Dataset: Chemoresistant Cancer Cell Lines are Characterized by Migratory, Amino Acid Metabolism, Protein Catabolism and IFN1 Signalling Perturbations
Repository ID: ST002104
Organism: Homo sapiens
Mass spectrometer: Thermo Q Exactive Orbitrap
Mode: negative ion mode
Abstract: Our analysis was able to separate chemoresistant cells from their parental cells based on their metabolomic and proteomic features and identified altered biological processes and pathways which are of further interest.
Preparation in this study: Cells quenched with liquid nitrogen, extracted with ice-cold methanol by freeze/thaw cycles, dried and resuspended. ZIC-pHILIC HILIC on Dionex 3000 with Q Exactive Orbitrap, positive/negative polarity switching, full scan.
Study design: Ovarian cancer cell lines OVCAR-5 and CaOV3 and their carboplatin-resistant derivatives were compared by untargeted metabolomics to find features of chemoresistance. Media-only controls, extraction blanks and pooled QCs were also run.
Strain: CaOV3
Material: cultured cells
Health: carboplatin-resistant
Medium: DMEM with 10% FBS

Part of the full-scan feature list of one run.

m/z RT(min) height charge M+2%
808.1660 7.18 4.7e6 1 22
182.0125 7.24 5.3e6 - -
204.9808 7.31 6.5e7 1 4
516.0285 7.33 8.2e6 - -
660.0983 7.34 1.8e7 1 20
376.1327 7.34 1.1e7 1 6
226.5516 7.36 9.2e7 2 -
454.1101 7.36 6.9e7 1 10
227.5489 7.36 7.8e6 2 -
87.0449 7.47 6.2e6 1 -
303.7647 7.51 6.1e6 1 62
168.0662 7.77 5.1e7 1 1
292.1397 7.84 8.6e6 1 -
230.1393 7.86 4.9e6 1 -
312.7304 7.92 2.6e7 - -
314.7282 7.93 2.1e7 - -
316.7258 7.93 8.2e6 - -
401.6627 7.95 9.2e6 1 97
405.6585 7.95 4.9e6 1 -
310.7326 8.06 1.4e7 - -
383.6969 8.07 9.8e6 - -
234.7609 8.31 4.6e7 - -
103.0398 8.33 5.9e6 - -
111.0197 8.37 1.0e7 1 -
103.0398 8.40 7.1e6 1 -
385.6949 8.42 8.6e6 - -
179.0346 8.42 8.4e6 1 -
381.6989 8.42 4.8e6 - -
232.7634 8.51 6.4e7 - -
230.7658 8.51 3.5e7 - -
236.7585 8.51 1.7e7 - -
220.1004 8.55 7.9e6 1 5
87.0085 8.61 1.2e7 - -
437.2130 8.63 8.9e6 1 8
218.1029 8.65 9.9e7 1 -
228.1264 8.77 6.0e7 - -
87.0085 8.78 3.7e7 1 -
307.1115 8.80 1.4e8 1 4
351.1012 8.80 4.8e7 1 4
229.1332 8.80 1.3e7 1 -
